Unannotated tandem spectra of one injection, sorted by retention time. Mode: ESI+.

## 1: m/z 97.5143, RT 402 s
strong (>30%): 56.9651
medium (5-30%): 55.9347 72.9372 90.9476

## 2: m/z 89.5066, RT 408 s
strong (>30%): 56.9651 55.9346
medium (5-30%): 72.9372

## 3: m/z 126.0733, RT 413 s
strong (>30%): 56.9651 84.9597 93.0367
medium (5-30%): 102.9703 120.9809 71.9519 75.0260
weak (<5%): 79.0211

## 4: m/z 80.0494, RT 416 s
strong (>30%): 56.9651
medium (5-30%): 53.0026 80.0495

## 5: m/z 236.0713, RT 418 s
strong (>30%): 56.9651
medium (5-30%): 231.9954 236.0713 141.1208 221.0175 232.1420 73.9911

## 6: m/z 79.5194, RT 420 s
strong (>30%): 56.9651
medium (5-30%): 53.0026
weak (<5%): 63.9979

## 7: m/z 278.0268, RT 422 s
strong (>30%): 56.9651 250.0057 231.9953
medium (5-30%): 236.0715 255.0116

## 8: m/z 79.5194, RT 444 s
strong (>30%): 56.9650
medium (5-30%): 53.0026 63.9980

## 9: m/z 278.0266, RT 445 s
strong (>30%): 56.9651 250.0062 231.9951
medium (5-30%): 236.0721
weak (<5%): 255.0122 273.0216

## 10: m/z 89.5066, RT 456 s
strong (>30%): 56.9651 55.9347 72.9372
weak (<5%): 55.0088

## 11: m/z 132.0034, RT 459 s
strong (>30%): 97.0075 122.0192 72.9371 55.9347 99.0032
medium (5-30%): 86.0965 90.9476 57.9351 90.9033 56.9651 113.9639 62.9293 64.0255 57.9564

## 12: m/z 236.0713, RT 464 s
strong (>30%): 56.9651 231.9954
medium (5-30%): 236.0726 203.9587 58.9203

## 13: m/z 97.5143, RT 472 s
strong (>30%): 56.9651
medium (5-30%): 55.9347 72.9372 90.9477

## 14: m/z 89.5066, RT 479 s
strong (>30%): 56.9651 55.9347 72.9371
medium (5-30%): 57.9351
weak (<5%): 54.0155

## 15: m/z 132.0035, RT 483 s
strong (>30%): 97.0077 122.0193 72.9370
medium (5-30%): 99.0033 55.9347 57.9351 90.9474 86.0964 88.0215 59.9306 56.9650 113.9637 62.9291 53.0026 71.9296 78.9972 96.9656

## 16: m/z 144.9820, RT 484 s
strong (>30%): 62.9293 122.0192 97.0076 56.9651 121.9661 84.9596
medium (5-30%): 88.0757 78.9970 102.9702
weak (<5%): 99.0805

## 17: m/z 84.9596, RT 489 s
strong (>30%): 56.9650
medium (5-30%): 84.9599
weak (<5%): 72.0601 52.9534

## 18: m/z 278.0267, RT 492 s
strong (>30%): 56.9651 250.0051 231.9946
medium (5-30%): 236.0730 255.0113 73.9913
weak (<5%): 273.0208

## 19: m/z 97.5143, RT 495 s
strong (>30%): 56.9651
medium (5-30%): 55.9347 72.9371 90.9476

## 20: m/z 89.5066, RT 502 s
strong (>30%): 56.9651 55.9347 72.9370
medium (5-30%): 57.9352

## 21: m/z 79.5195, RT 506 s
strong (>30%): 56.9651 53.0025
medium (5-30%): 63.9981 53.0389
weak (<5%): 61.0109

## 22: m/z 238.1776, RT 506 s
strong (>30%): 56.9651 238.1783
medium (5-30%): 231.9953 125.9753

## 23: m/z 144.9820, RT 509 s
strong (>30%): 62.9293 97.0077 122.0193 121.9660 56.9651
medium (5-30%): 84.9597 88.0758
weak (<5%): 102.9706 99.0804

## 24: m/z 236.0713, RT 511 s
strong (>30%): 56.9651 231.9956
medium (5-30%): 55.9348 236.0716 73.9914 204.0335
weak (<5%): 178.0605 100.1342

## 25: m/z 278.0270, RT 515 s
strong (>30%): 56.9651 250.0059 231.9948
medium (5-30%): 236.0710 255.0119
weak (<5%): 73.9913

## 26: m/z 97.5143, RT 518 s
strong (>30%): 56.9651
medium (5-30%): 55.9347 72.9371 90.9476

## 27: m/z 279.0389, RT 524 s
strong (>30%): 56.9651 250.0051 279.0398 231.9946
medium (5-30%): 73.9915
weak (<5%): 106.8589 251.0079

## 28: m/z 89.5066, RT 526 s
strong (>30%): 56.9651 55.9347 72.9372
medium (5-30%): 53.9394

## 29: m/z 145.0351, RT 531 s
strong (>30%): 62.9293 97.0077 121.9661 122.0192
medium (5-30%): 56.9650 84.9597 88.0755
weak (<5%): 102.9702

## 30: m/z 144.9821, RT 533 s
strong (>30%): 62.9293 97.0076 122.0193 121.9661
medium (5-30%): 56.9651 84.9599 88.0757

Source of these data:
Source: Homo sapiens
MS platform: Q Exactive
Material: plasma
Clinical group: first episode psychosis
Data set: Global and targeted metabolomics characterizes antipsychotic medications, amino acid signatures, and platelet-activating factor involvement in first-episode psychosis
